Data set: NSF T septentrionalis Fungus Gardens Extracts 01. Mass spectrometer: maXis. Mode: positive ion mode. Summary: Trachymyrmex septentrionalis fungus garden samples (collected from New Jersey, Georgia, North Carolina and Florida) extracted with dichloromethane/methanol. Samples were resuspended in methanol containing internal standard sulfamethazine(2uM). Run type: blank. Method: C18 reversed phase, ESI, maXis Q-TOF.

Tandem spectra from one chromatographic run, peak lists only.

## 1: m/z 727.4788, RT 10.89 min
mzs = np.array([727.4815, 725.4585, 707.4913, 372.1488, 441.3246, 706.5031, 359.2110, 627.4356, 250.1407, 191.1093, 391.2872, 295.2505, 626.5328, 179.1102, 709.4343, 587.5441, 590.4749, 392.2856, 419.2707, 280.1854, 501.0220, 256.2064, 353.2536, 560.5035, 662.9484, 587.5979, 724.6895, 579.3531])
intensities = np.array([10000, 1599, 1444, 1360, 1289, 1146, 1122, 1086, 978, 895, 895, 883, 871, 859, 859, 776, 764, 728, 728, 716, 716, 704, 692, 692, 692, 656, 632, 620])

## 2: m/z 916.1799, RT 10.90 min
mzs = np.array([916.1810, 565.0820, 403.9832, 415.0352, 461.9391, 356.0641, 597.5114, 299.0549, 225.0380, 549.1838, 418.0521, 477.0019, 239.0956, 315.1171, 569.0530, 265.1031, 462.9504, 855.7139, 278.2172, 401.9745, 913.7207, 241.0963, 284.0686, 601.5186, 303.0573, 691.5422, 318.2522, 914.6269])
intensities = np.array([10000, 4176, 4014, 3234, 2752, 2684, 2592, 2570, 2546, 2408, 2362, 2340, 2294, 2202, 2156, 2042, 2042, 2042, 1972, 1881, 1881, 1858, 1835, 1835, 1812, 1789, 1743, 1743])

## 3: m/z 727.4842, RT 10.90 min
mzs = np.array([727.4782, 253.2545, 312.3169, 723.4725, 324.2744, 405.1021, 377.3141, 686.4445, 707.5533, 456.3551, 725.5546, 457.1453, 335.2769, 404.3997, 706.5028, 724.7584, 231.0206, 632.2423, 548.3868, 207.0304, 297.2787, 190.9008, 552.3271, 503.3210, 710.3960, 384.2529, 537.4819, 709.0177])
intensities = np.array([10000, 1361, 1227, 1176, 1062, 1010, 948, 938, 856, 835, 784, 763, 742, 721, 701, 691, 670, 670, 649, 639, 639, 629, 629, 588, 546, 536, 536, 526])

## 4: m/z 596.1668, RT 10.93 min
mzs = np.array([355.0706, 285.0127, 299.0594, 239.0992, 286.0092, 357.0627, 356.0716, 267.0013, 419.9962, 221.0960, 241.0932, 400.9886, 303.0217, 240.1009, 418.9884, 283.0368, 267.9979, 301.0616, 376.0845, 245.0331, 268.9740, 225.0674, 401.9800, 223.0795, 490.0620, 311.3072, 300.0526, 373.0865])
intensities = np.array([10000, 5239, 5078, 4155, 3425, 2578, 2554, 2404, 1831, 1699, 1655, 1647, 1470, 1365, 1294, 1136, 1074, 986, 854, 828, 801, 757, 731, 704, 669, 660, 616, 590])

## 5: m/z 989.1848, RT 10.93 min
mzs = np.array([929.2239, 930.2264, 931.2221, 932.2252, 933.2269, 934.2172, 935.2164])
intensities = np.array([10000, 9023, 6460, 4558, 1509, 629, 536])

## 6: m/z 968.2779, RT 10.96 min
mzs = np.array([429.0863, 355.0716, 359.0270, 430.0893, 899.7131, 357.0708, 356.0683, 285.0062, 301.0636, 342.0141, 240.0986, 373.0808, 372.1056, 360.0229, 445.1188, 225.0476, 431.0889, 266.9970, 415.0386, 299.0542, 900.7480, 295.1126, 432.0914, 418.9896, 245.0345, 507.0606, 491.0505, 268.0685])
intensities = np.array([10000, 9692, 6323, 4353, 3911, 3809, 3015, 2854, 2485, 2323, 2308, 2294, 2162, 2089, 2014, 1985, 1897, 1868, 1838, 1809, 1736, 1705, 1515, 1500, 1294, 1279, 1235, 1177])

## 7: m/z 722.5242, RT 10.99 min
mzs = np.array([705.5018, 579.3609, 706.5181, 453.2143, 580.3593, 301.0839, 465.3744, 719.4500, 549.4846, 719.5947, 454.2217, 707.5054, 551.3215, 327.0847, 268.2910, 328.0827, 547.4541, 704.4861, 705.5820, 371.1011, 573.3671, 300.0710, 551.5131, 291.2367, 657.4789, 235.0177, 603.5332, 625.5092])
intensities = np.array([10000, 6997, 4739, 3953, 3054, 1646, 1421, 1072, 1060, 1035, 1010, 997, 972, 960, 910, 898, 898, 898, 873, 848, 823, 798, 786, 773, 773, 760, 735, 710])

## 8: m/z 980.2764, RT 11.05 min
mzs = np.array([299.0622, 355.0677, 359.0273, 415.0334, 429.0880, 239.0942, 503.1058, 357.0642, 360.0312, 430.0962, 301.0584, 416.0293, 361.0200, 341.0237, 402.2370, 221.0817, 431.1047, 281.0525, 475.0110, 504.1062, 563.0602, 431.0811, 285.0097, 917.7223, 418.9880, 283.0592, 899.7112, 411.1608])
intensities = np.array([10000, 9175, 5308, 4861, 4009, 3193, 2905, 2108, 2090, 1991, 1919, 1820, 1659, 1516, 1318, 1202, 1139, 1013, 1005, 959, 942, 915, 879, 879, 870, 861, 861, 834])

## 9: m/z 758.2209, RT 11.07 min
mzs = np.array([299.0615, 184.0737, 415.0366, 359.0283, 355.0688, 281.0500, 239.0940, 341.0162, 360.0252, 225.0451, 300.0610, 416.0364, 429.0911, 285.0091, 356.0700, 417.0386, 361.0259, 282.0524, 301.0578, 503.1143, 207.0314, 357.0672, 295.1017, 475.0014, 342.0182, 344.9737, 343.0134, 326.9672])
intensities = np.array([10000, 4878, 4827, 4690, 3525, 3406, 3364, 2717, 2678, 2583, 2134, 1714, 1705, 1318, 1283, 1254, 1195, 1188, 1075, 1000, 818, 800, 789, 774, 753, 753, 732, 725])

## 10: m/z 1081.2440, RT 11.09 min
mzs = np.array([1079.2462, 1081.2415, 355.0706, 357.0692, 223.0645, 430.0885, 374.0809, 431.0734, 362.1082, 429.0889, 432.1874, 377.7754, 432.0807, 361.0727, 1078.6412, 568.0723, 356.2559, 225.0458, 193.1489, 899.7141, 228.0712, 358.0686, 341.0223, 449.0416, 1019.2413, 448.0984, 239.0945, 377.0807])
intensities = np.array([10000, 5903, 4526, 3489, 2471, 1340, 1313, 1166, 1157, 1065, 1065, 1056, 1019, 937, 937, 909, 900, 891, 872, 836, 826, 799, 781, 781, 781, 753, 744, 735])

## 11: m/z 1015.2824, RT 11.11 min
mzs = np.array([355.0683, 237.0811, 371.1057, 899.7108, 429.0802, 900.7038, 359.0255, 356.0699, 430.0856, 285.0081, 341.0172, 223.0662, 357.0665, 299.0668, 339.1052, 431.0941, 433.0821, 342.0307, 362.0179, 901.7231, 373.1036, 238.0825, 489.9991, 300.0653, 445.1032, 619.4691, 361.0221, 224.0746])
intensities = np.array([10000, 7651, 5767, 5454, 4497, 3743, 3418, 2876, 2500, 2362, 2236, 2148, 2010, 1721, 1621, 1583, 1583, 1407, 1382, 1382, 1370, 1320, 1294, 1282, 1193, 1181, 1156, 1093])

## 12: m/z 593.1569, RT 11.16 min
mzs = np.array([355.0710, 285.0078, 299.0611, 286.0105, 266.9986, 303.0211, 281.0512, 301.0676, 287.0028, 400.9812, 418.9865, 240.0959, 239.0943, 573.1903, 402.9772, 204.9843, 591.2950, 359.0441, 326.9983, 345.0121, 417.2531, 327.9550, 345.9809, 591.3502, 303.0851, 590.5391, 283.0262, 356.0737])
intensities = np.array([10000, 7368, 4421, 3928, 3772, 3535, 3123, 2612, 2593, 2417, 2338, 2299, 1985, 1906, 1788, 1670, 1572, 1532, 1512, 1493, 1493, 1434, 1395, 1316, 1277, 1277, 1257, 1238])

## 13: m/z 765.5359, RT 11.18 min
mzs = np.array([705.5087, 579.3596, 706.5044, 727.4827, 580.3655, 707.5155, 358.0784, 344.0112, 181.9952, 356.0698, 623.5192, 430.0909, 581.3705, 720.9783, 640.9565, 725.4986, 625.5385, 726.4674, 601.5339, 582.3644, 327.0803, 762.7837, 490.3123, 184.0688, 265.1880, 453.2191, 738.4955, 640.8931])
intensities = np.array([10000, 8052, 4141, 3206, 1923, 1808, 1666, 1564, 1500, 1475, 1359, 1333, 1218, 1154, 1089, 1089, 1064, 1051, 948, 910, 846, 833, 795, 782, 782, 769, 769, 756])

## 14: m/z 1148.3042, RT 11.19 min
mzs = np.array([355.0705, 371.0981, 356.0721, 429.0840, 430.0903, 359.0266, 223.0655, 299.0591, 445.1220, 373.0795, 301.0551, 286.0130, 372.1059, 281.0526, 447.1166, 286.9996, 431.1091, 446.1232, 415.0364, 358.0761, 268.0035, 448.0770, 831.5787, 1145.1855, 297.0832, 881.4234, 449.0947, 357.0653])
intensities = np.array([10000, 6177, 4956, 4087, 3467, 3457, 3435, 3052, 3027, 1904, 1801, 1617, 1593, 1554, 1124, 1044, 964, 900, 845, 837, 765, 765, 725, 677, 654, 613, 574, 566])

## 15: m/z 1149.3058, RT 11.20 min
mzs = np.array([371.1000, 355.0714, 356.0721, 372.1016, 445.1213, 429.0909, 373.0989, 223.0620, 357.0683, 299.0594, 430.0891, 431.0818, 302.0617, 359.0233, 361.0304, 446.1202, 281.0518, 374.1096, 415.0442, 285.0075, 297.0826, 360.0298, 300.0616, 503.1077, 227.0178, 301.0557, 298.0865, 506.1197])
intensities = np.array([10000, 9556, 6357, 5488, 4851, 4744, 4197, 3777, 3704, 3672, 2305, 1838, 1786, 1779, 1586, 1519, 1466, 1379, 1345, 1320, 1272, 1133, 1113, 1053, 1013, 1013, 953, 893])

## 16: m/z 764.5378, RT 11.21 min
mzs = np.array([579.3568, 705.4949, 706.5050, 580.3626, 453.2184, 727.4866, 728.5010, 239.1082, 343.2216, 327.0727, 640.4456, 454.2690, 184.0751, 581.3721, 432.0779, 737.4942, 687.0247, 226.0427, 555.3659, 513.1182, 531.3732, 702.6220, 725.4483, 449.2871, 454.2281, 430.3021, 225.0421, 301.0648])
intensities = np.array([10000, 8198, 6460, 5659, 2590, 2256, 1589, 1469, 1469, 1349, 1349, 1335, 1322, 1215, 1202, 1161, 1148, 1121, 1121, 1108, 1041, 1041, 1041, 1028, 1028, 1014, 1002, 1002])

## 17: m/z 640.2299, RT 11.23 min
mzs = np.array([237.0782, 238.0808, 239.0826, 311.0979, 223.0621, 220.2267])
intensities = np.array([10000, 1964, 1046, 962, 535, 415])

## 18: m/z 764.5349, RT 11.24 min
mzs = np.array([705.5060, 579.3558, 706.5012, 727.4803, 580.3537, 184.0709, 680.4546, 760.5480, 447.2834, 321.2446, 599.4862, 409.2663, 699.4814, 243.0859, 302.0569, 222.1330, 447.3058, 579.3076, 581.3705, 762.6846, 327.0682, 373.0746, 525.3529, 525.8464, 454.2148, 622.9351, 634.4302, 205.1979])
intensities = np.array([10000, 8892, 4287, 3652, 3152, 1970, 1818, 1515, 1500, 1484, 1455, 1425, 1364, 1349, 1302, 1273, 1273, 1257, 1257, 1212, 1197, 1197, 1136, 1136, 1121, 1106, 1091, 1076])

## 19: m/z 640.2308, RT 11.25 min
mzs = np.array([237.0790, 238.0831, 239.0746, 223.0631, 313.0949])
intensities = np.array([10000, 3071, 1182, 734, 609])

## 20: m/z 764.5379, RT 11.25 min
mzs = np.array([705.4990, 579.3645, 706.5116, 453.2201, 184.0734, 727.4851, 707.5084, 580.3605, 764.5268, 215.1358, 604.5312, 761.5354, 563.5432, 747.5425, 669.9321, 761.0471, 341.2796, 728.4752, 204.9976, 487.3111, 380.2649, 434.2567, 704.6096, 146.1193, 241.0907, 677.4760, 744.5161, 760.5664])
intensities = np.array([10000, 5483, 4265, 3220, 3147, 2808, 2764, 2397, 2279, 1824, 1765, 1647, 1456, 1427, 1265, 1250, 1221, 1221, 1206, 1191, 1177, 1161, 1118, 1074, 1074, 1059, 1059, 1059])

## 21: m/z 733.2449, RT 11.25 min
mzs = np.array([237.0794, 238.0806, 239.0759, 311.0980, 223.0620])
intensities = np.array([10000, 3813, 2231, 756, 511])

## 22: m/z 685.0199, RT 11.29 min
mzs = np.array([325.3111, 356.0748, 447.3048, 355.0692, 609.3898, 249.2050, 429.0849, 515.0029, 496.2591, 265.2535, 313.2067, 580.4668, 608.4096, 656.5020, 343.2237, 627.4479, 666.6232, 373.0782, 523.3894, 297.1172, 489.3348, 443.9966, 429.3022, 539.3861, 469.3216, 664.4515, 563.4861, 425.0035])
intensities = np.array([10000, 5462, 4735, 3806, 3675, 3442, 3410, 3046, 2913, 2781, 2681, 2681, 2583, 2583, 2548, 2416, 2383, 2350, 2318, 2285, 2285, 2251, 2152, 2152, 2118, 2118, 2085, 2053])

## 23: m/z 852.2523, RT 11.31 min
mzs = np.array([355.0690, 359.0285, 225.0443, 299.0612, 223.0606, 807.9913, 356.0683, 357.0681, 429.0816, 728.4838, 358.0756, 432.0881, 297.0903, 430.0963, 460.9566, 580.3900, 849.7426, 291.1642, 259.0970, 599.5173, 534.9539, 361.0186, 727.4922, 736.1788, 705.5543, 367.1389, 431.0943, 303.2282])
intensities = np.array([10000, 3982, 3110, 3003, 2893, 2839, 2445, 2174, 1753, 1671, 1617, 1508, 1277, 1277, 1196, 1196, 1114, 1074, 1033, 1019, 992, 965, 965, 965, 951, 924, 924, 910])

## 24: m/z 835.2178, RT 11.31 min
mzs = np.array([355.0685, 359.0244, 299.0631, 357.0693, 281.0533, 415.0456, 429.0891, 371.0989, 223.0646, 356.0772, 285.0122, 300.0641, 831.5744, 597.5101, 597.4690, 780.5541, 705.5081, 225.0522, 374.0689, 224.0727, 298.0998, 240.0940, 358.0821, 759.4724, 362.0181, 297.0781, 240.9414, 551.3225])
intensities = np.array([10000, 4651, 4502, 3557, 3484, 3386, 2871, 2664, 2502, 2502, 2319, 1914, 1853, 1681, 1595, 1484, 1436, 1411, 1300, 1239, 1202, 1190, 1190, 1154, 1092, 1080, 1068, 1068])

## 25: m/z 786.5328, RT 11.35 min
mzs = np.array([184.0725, 727.4749, 551.3383, 355.0700, 607.3869, 728.4830, 495.2668, 729.4819, 552.3343, 706.4957, 186.0832, 559.5181, 371.1053, 784.2146, 185.0071, 526.9438, 732.5639, 531.3818, 714.9647, 730.4932, 609.4013, 277.2215, 445.0447, 724.4993, 265.8940, 651.5737, 598.4959, 782.5627])
intensities = np.array([10000, 5596, 1892, 1785, 1533, 1296, 1029, 981, 740, 713, 643, 627, 536, 536, 515, 509, 493, 482, 482, 477, 471, 461, 456, 456, 445, 445, 434, 402])

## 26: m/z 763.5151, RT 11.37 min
mzs = np.array([705.4999, 579.3661, 706.5206, 184.0718, 580.3512, 761.0516, 608.3937, 761.4593, 707.5101, 763.5165, 761.5233, 560.5421, 621.4142, 523.9599, 737.4919, 664.3149, 645.5386, 761.0911, 256.0997, 620.4156, 337.2832, 550.2762, 618.5084, 581.3583, 218.1534, 327.0721, 453.2098, 579.4224])
intensities = np.array([10000, 2659, 2356, 1758, 1583, 1174, 1099, 1099, 1030, 992, 939, 864, 848, 826, 818, 803, 757, 712, 697, 682, 674, 651, 651, 637, 629, 621, 598, 598])

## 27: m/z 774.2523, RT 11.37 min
mzs = np.array([355.0689, 299.0625, 359.0275, 356.0710, 285.0081, 429.0876, 357.0656, 360.0252, 223.0643, 341.0176, 281.0513, 371.1003, 225.0463, 373.0801, 286.0098, 300.0620, 297.0837, 415.0397, 430.0924, 361.0268, 342.0206, 267.0019])
intensities = np.array([10000, 3938, 3262, 2874, 2074, 2040, 1422, 1342, 1332, 1287, 1276, 1180, 989, 767, 718, 718, 649, 578, 546, 470, 465, 457])

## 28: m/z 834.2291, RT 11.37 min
mzs = np.array([355.0709, 356.0719, 299.0614, 359.0279, 357.0690, 429.0870, 239.0944, 300.0613, 341.0199, 281.0508, 285.0128, 371.1006, 225.0428, 223.0631, 779.2065, 240.0958, 360.0290, 430.0917, 283.0331, 372.0937, 301.0554, 373.0859, 417.0419, 415.0364, 221.0817, 173.0793, 282.0483, 297.0865])
intensities = np.array([10000, 3862, 3840, 2937, 2233, 2100, 1960, 1338, 1333, 1199, 1115, 1094, 1044, 1034, 895, 782, 771, 610, 596, 584, 546, 543, 531, 515, 491, 467, 433, 419])

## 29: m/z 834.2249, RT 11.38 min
mzs = np.array([355.0700, 299.0605, 356.0703, 359.0285, 357.0704, 223.0627, 285.0101, 371.1004, 429.0887, 281.0500, 373.0778, 300.0641, 341.0185, 225.0439, 360.0284, 239.0939, 221.0850, 779.2122, 297.0780, 372.1040, 301.0591, 430.0981, 282.0518, 415.0316, 343.0170, 361.0235, 416.0378])
intensities = np.array([10000, 5161, 3496, 2433, 1895, 1765, 1537, 1489, 1312, 1128, 962, 954, 926, 806, 768, 660, 650, 577, 569, 560, 547, 532, 514, 444, 432, 409, 404])

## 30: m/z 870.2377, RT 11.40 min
mzs = np.array([357.0673, 355.0697, 237.0795, 356.0701, 358.0688, 361.0270, 299.0620, 359.0293, 238.0789, 360.0279, 431.0858, 239.0796, 301.0611, 300.0601, 373.0954, 285.0111, 359.0646, 287.0074, 362.0232, 430.0879, 372.1022, 225.0412, 343.0147, 223.0643, 429.0882, 432.0876, 417.0319, 375.0829])
intensities = np.array([10000, 8838, 7017, 6436, 4531, 4502, 4248, 3992, 3328, 3193, 2810, 2734, 2625, 2512, 2145, 1918, 1821, 1700, 1654, 1594, 1461, 1439, 1324, 1283, 1271, 1226, 1185, 934])

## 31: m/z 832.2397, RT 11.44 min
mzs = np.array([355.0702, 299.0613, 359.0291, 415.0351, 239.0933, 356.0714, 357.0663, 281.0521, 285.0105, 221.0844, 225.0417, 360.0280, 300.0616, 429.0893, 416.0373, 418.9919, 341.0167, 301.0601, 373.0804, 266.9979, 241.0989, 240.0963, 504.1100, 417.0312, 374.0757, 431.0856, 222.0870, 489.0576])
intensities = np.array([10000, 5674, 3271, 2277, 2190, 2186, 1692, 1605, 1478, 1438, 1279, 1251, 1187, 1156, 1058, 966, 943, 928, 901, 768, 738, 654, 593, 556, 543, 487, 481, 473])

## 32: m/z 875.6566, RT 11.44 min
mzs = np.array([875.6617, 873.6437, 873.2194, 872.2209, 763.5214, 727.5104, 871.2191, 808.5938, 203.0689, 646.5446, 592.2381, 729.4882, 819.6011, 295.0795, 369.3050, 807.5812, 808.6417, 323.2981, 369.1518, 787.5891, 872.7425, 359.0739, 746.5356, 845.6010, 502.3543, 355.0619, 416.0380, 407.2240])
intensities = np.array([10000, 3718, 2200, 1605, 946, 815, 755, 629, 564, 483, 478, 473, 438, 418, 418, 413, 403, 392, 372, 367, 367, 352, 347, 342, 337, 332, 322, 302])

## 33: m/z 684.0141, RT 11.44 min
mzs = np.array([551.3220, 323.2937, 663.4529, 608.3949, 607.3983, 664.4645, 609.4156, 680.6754, 323.3446, 222.1458, 665.4506, 233.1749, 455.3346, 618.4971, 187.1454, 396.2323, 554.3433, 373.1933, 465.3374, 662.9546, 313.2064, 387.2447, 447.2888, 234.1737, 668.9885, 381.3330, 294.1756, 564.3789])
intensities = np.array([10000, 7598, 7163, 6348, 5723, 5479, 4856, 4519, 4375, 4326, 4280, 4182, 4038, 3943, 3845, 3750, 3655, 3511, 3462, 3318, 3269, 3269, 3269, 3220, 3220, 3174, 3076, 3076])

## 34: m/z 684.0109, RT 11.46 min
mzs = np.array([325.3183, 323.2894, 607.3893, 552.3211, 664.4533, 447.2906, 663.4534, 608.3912, 545.3743, 610.3952, 487.3115, 482.3530, 429.0769, 593.4355, 547.3806, 615.4676, 324.3068, 581.4264, 609.4167, 341.1876, 680.4547, 349.2328, 291.2146, 457.3824, 631.5827, 563.4539, 263.1697, 362.3509])
intensities = np.array([10000, 7529, 7183, 6836, 5410, 4463, 4463, 3987, 3828, 3259, 3037, 3005, 2881, 2881, 2786, 2627, 2595, 2500, 2437, 2405, 2405, 2341, 2310, 2310, 2310, 2279, 2247, 2247])

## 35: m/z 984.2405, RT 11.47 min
mzs = np.array([355.0691, 415.0389, 359.0288, 549.0154, 475.0003, 476.9995, 299.0581, 489.0526, 400.9823, 239.0925, 491.0545, 430.0906, 223.0628, 341.0186, 429.0860, 418.9935, 637.0939, 285.0048, 419.9991, 371.0985, 360.0212, 460.9440, 225.0451, 727.4868, 579.1140, 417.0287, 564.0688, 490.0544])
intensities = np.array([10000, 3530, 3311, 3103, 3093, 2949, 2939, 2773, 2423, 2401, 2313, 2247, 2236, 2192, 2084, 2018, 1886, 1853, 1754, 1743, 1721, 1666, 1655, 1567, 1547, 1514, 1503, 1492])

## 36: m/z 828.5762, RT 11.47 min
mzs = np.array([355.0684, 299.0619, 415.0364, 239.0921, 359.0298, 225.0444, 341.0178, 281.0509, 344.9770, 429.0854, 285.0064, 342.0147, 416.0318, 282.0522, 706.4917, 221.0786, 489.0561, 236.0262, 295.1035, 503.0994, 419.9865, 215.1451, 222.0859, 356.0742, 419.0035, 303.0163, 269.2455, 400.9829])
intensities = np.array([10000, 6260, 3201, 2462, 1993, 1670, 1458, 1071, 1022, 914, 748, 731, 710, 681, 640, 627, 594, 573, 527, 507, 503, 494, 494, 482, 482, 457, 411, 407])

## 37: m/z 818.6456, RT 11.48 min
mzs = np.array([818.6516, 706.5130, 662.5410, 707.5286, 663.5366, 621.4399, 660.4995, 380.3075, 550.4091, 652.9733, 605.5501, 704.4768, 815.6221, 758.6006, 233.1669, 559.5132, 575.4909, 621.4123, 261.1489, 227.0239, 571.3804, 299.0719, 814.5398, 757.5539, 554.3705, 816.0359, 439.2841, 547.3922])
intensities = np.array([10000, 2751, 2739, 2095, 1393, 1266, 1255, 1047, 1036, 1036, 989, 978, 978, 967, 944, 944, 920, 920, 851, 840, 840, 806, 806, 771, 759, 748, 737, 737])

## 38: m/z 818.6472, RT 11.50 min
mzs = np.array([818.6528, 706.5225, 504.4056, 707.5413, 660.5164, 662.5369, 705.5005, 759.6031, 664.5391, 392.2725, 561.3680, 550.4058, 594.4005, 461.9715, 285.0223, 579.3608, 524.3315, 577.4041, 594.2335, 551.4082, 464.2519, 663.5308, 777.5885, 429.2093, 511.3573, 814.5395, 702.4953, 678.3168])
intensities = np.array([10000, 2544, 995, 943, 927, 917, 695, 690, 569, 543, 506, 495, 490, 479, 458, 453, 432, 421, 421, 400, 390, 390, 390, 385, 385, 379, 369, 363])

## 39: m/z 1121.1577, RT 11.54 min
mzs = np.array([1004.2438, 1003.2477, 1005.2470, 1006.2444, 1007.2373, 1008.2454])
intensities = np.array([10000, 8921, 8027, 5586, 2181, 942])

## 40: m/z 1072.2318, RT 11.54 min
mzs = np.array([541.1183, 1004.2446, 1005.2387, 1003.2439, 615.1371, 543.1182, 507.0978, 542.1223, 467.1013, 1006.2550, 508.0939, 1008.2398, 1009.2325, 1007.2557, 616.1422, 1010.2349, 617.1344, 433.0714, 581.1125, 355.0708, 689.1593, 371.1094, 763.1750, 468.0922, 429.0894, 1011.2449, 582.1162, 608.9837])
intensities = np.array([10000, 9014, 7583, 7456, 3645, 3540, 3381, 2949, 2639, 2487, 2307, 2024, 1887, 1857, 1536, 1388, 1320, 1307, 1301, 876, 839, 802, 765, 740, 679, 629, 592, 592])

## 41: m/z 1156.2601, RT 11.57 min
mzs = np.array([1154.2611, 1153.2666, 1156.2590, 357.0704, 372.1044, 431.0887, 1012.0088, 300.0612, 281.0605, 207.0365, 445.4624, 356.0690, 429.0881, 227.0230, 448.0817, 358.0623, 225.0613, 282.0563, 355.0665, 505.0741, 551.1374, 224.0628, 299.0610, 371.1160, 675.5187, 360.0467, 544.1246, 1005.2374])
intensities = np.array([10000, 6623, 4594, 4518, 2436, 1623, 1379, 1292, 1271, 1261, 1132, 1121, 1121, 1100, 1079, 972, 961, 876, 866, 854, 844, 833, 737, 737, 737, 726, 716, 694])

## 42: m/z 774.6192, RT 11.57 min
mzs = np.array([706.6291, 707.6375, 299.0739, 711.9753, 323.2893, 714.5330, 771.7363, 715.5635, 716.5496, 254.8734, 505.3374, 705.4545, 772.0358, 545.3615, 311.0976, 359.0324, 371.2694, 579.3575, 707.5751, 708.6384, 739.4171, 773.0340, 632.0939, 439.2993, 757.0543, 373.0780, 719.4932, 269.9888])
intensities = np.array([10000, 5562, 1653, 1387, 1302, 1255, 1230, 1218, 1086, 1025, 941, 929, 929, 917, 905, 893, 893, 893, 881, 869, 856, 856, 820, 796, 784, 772, 772, 760])

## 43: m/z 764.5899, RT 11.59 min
mzs = np.array([706.6353, 707.6310, 706.4971, 705.4976, 761.0397, 579.3538, 761.5434, 184.0728, 727.4927, 760.5344, 611.3885, 706.7069, 468.3966, 706.5435, 708.6248, 719.5102, 580.3652, 374.3041, 707.4886, 241.9789])
intensities = np.array([10000, 4324, 2241, 1610, 1533, 1236, 1033, 769, 764, 709, 621, 582, 566, 538, 489, 483, 450, 423, 417, 401])

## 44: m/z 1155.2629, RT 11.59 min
mzs = np.array([1153.2657, 1155.2623, 356.0693, 223.0585, 357.0639, 371.1140, 430.0915, 374.0781, 375.0974, 299.0556, 355.0747, 505.0915, 229.0295, 1152.0773, 538.9526, 284.0490, 343.0109, 283.0428, 448.1054, 581.0835, 418.0323, 358.0634, 626.9996, 850.0411, 225.0570, 209.0162, 373.0910, 435.0376])
intensities = np.array([10000, 6516, 2791, 2074, 1896, 1856, 1844, 1729, 1703, 1537, 1511, 1396, 1216, 1216, 1076, 1063, 1050, 1037, 1037, 1037, 1025, 999, 922, 909, 883, 870, 870, 870])

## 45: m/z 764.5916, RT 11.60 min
mzs = np.array([706.6277, 707.6349, 706.5030, 705.5023, 708.6402, 707.5089, 621.3921, 359.0294, 762.5550, 633.4194, 760.6565, 760.5571, 763.0031, 186.0732, 727.4820, 363.3261, 559.5034, 684.5969, 710.3698, 665.4023, 744.8568, 729.4500, 727.6685, 761.0316, 561.5569, 323.2996, 456.2375, 469.3345])
intensities = np.array([10000, 6094, 3369, 3118, 2040, 1267, 934, 881, 782, 701, 692, 656, 656, 647, 647, 620, 620, 611, 611, 593, 593, 575, 557, 557, 539, 521, 521, 512])

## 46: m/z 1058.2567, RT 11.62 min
mzs = np.array([355.0677, 475.0050, 429.0874, 371.1041, 356.0739, 1003.2225, 341.0091, 503.1038, 373.0740, 225.0496, 416.0368, 430.1140, 475.9947, 359.0251, 817.0370, 242.0862, 638.1033, 541.1147, 239.0989, 415.0363, 1004.2815, 337.1530, 433.0466, 372.1007, 357.0727, 491.0613, 873.6619, 563.0701])
intensities = np.array([10000, 4597, 4578, 4417, 4011, 3911, 3044, 2822, 2783, 2419, 2218, 2157, 2076, 1996, 1976, 1854, 1754, 1714, 1693, 1693, 1693, 1674, 1613, 1593, 1553, 1492, 1472, 1432])

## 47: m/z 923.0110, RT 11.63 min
mzs = np.array([923.0190, 355.0719, 371.1037, 240.0976, 359.0326, 429.0937, 300.0606, 299.0718, 281.0504, 920.7054, 311.2995, 863.7473, 551.0161, 619.3829, 445.1106, 549.0148, 623.0513, 354.4356, 865.6808, 415.0286, 341.0134, 864.8155, 217.1387, 919.7135, 373.1078, 420.0175, 493.0175, 419.0000])
intensities = np.array([10000, 7195, 3003, 1901, 1804, 1768, 1720, 1635, 1417, 1284, 1272, 1272, 1248, 1248, 1211, 1199, 1187, 1175, 1163, 1150, 1042, 1042, 1030, 993, 932, 932, 908, 872])

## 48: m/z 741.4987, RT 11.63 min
mzs = np.array([741.4885, 344.9936, 191.0370, 679.4600, 313.2059, 603.5257, 739.0292, 686.4300, 325.3235, 337.2686, 720.4913, 622.5191, 686.7812, 182.1913, 313.2732, 739.6237, 217.0967, 695.0407, 697.4737, 532.0486, 680.5143, 616.5936, 622.6527, 641.6201, 680.4711, 580.3411, 620.4423, 575.3742])
intensities = np.array([10000, 1276, 1252, 1208, 1016, 993, 982, 937, 925, 925, 892, 847, 812, 767, 767, 745, 734, 666, 632, 609, 609, 587, 576, 530, 519, 497, 463, 429])

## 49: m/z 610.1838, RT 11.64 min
mzs = np.array([355.0682, 356.0705, 239.0946, 299.0602, 285.0106, 357.0663, 268.9793, 400.9856, 415.0389, 344.9768, 418.9943, 281.0527, 221.0823, 240.0981, 267.0029, 373.0823, 287.0046, 300.0618, 286.0111, 401.9804, 301.0569, 375.0802, 303.0161, 489.0392, 283.0540, 395.0032, 327.1360, 227.0430])
intensities = np.array([10000, 4351, 4141, 4041, 3430, 2452, 2001, 1967, 1733, 1520, 1465, 1445, 1385, 1038, 968, 944, 839, 745, 725, 725, 670, 551, 541, 516, 511, 486, 447, 442])

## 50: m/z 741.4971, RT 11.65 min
mzs = np.array([741.4966, 600.5051, 325.3133, 737.5259, 530.4806, 580.3875, 739.4761, 595.3819, 546.9548, 738.6421, 281.9459, 269.0391, 326.9698, 232.0937, 485.3520, 520.2535, 695.4706, 331.2068, 459.2549, 485.2949, 722.5297, 523.2430, 461.1952, 455.2147, 739.0665, 476.0100, 721.5151, 696.4524])
intensities = np.array([10000, 1254, 1117, 1049, 801, 784, 767, 759, 733, 699, 690, 682, 673, 665, 640, 631, 631, 622, 622, 580, 580, 546, 529, 503, 477, 435, 435, 426])

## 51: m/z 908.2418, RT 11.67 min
mzs = np.array([355.0710, 299.0543, 429.0905, 357.0718, 300.0589, 285.0026, 239.0985, 359.0245, 344.9848, 432.0956, 286.0081, 415.0368, 356.0667, 400.9898, 297.0832, 374.0823, 359.0956, 696.4327, 851.5349, 301.0547, 839.6741, 343.0195, 373.0808, 430.0998, 402.9695, 783.4778, 875.0401, 342.0240])
intensities = np.array([10000, 2140, 2065, 2041, 1956, 1870, 1772, 1760, 1711, 1711, 1602, 1577, 1431, 1321, 1296, 1198, 1186, 1161, 1125, 1100, 1100, 1052, 1014, 1002, 990, 990, 978, 953])
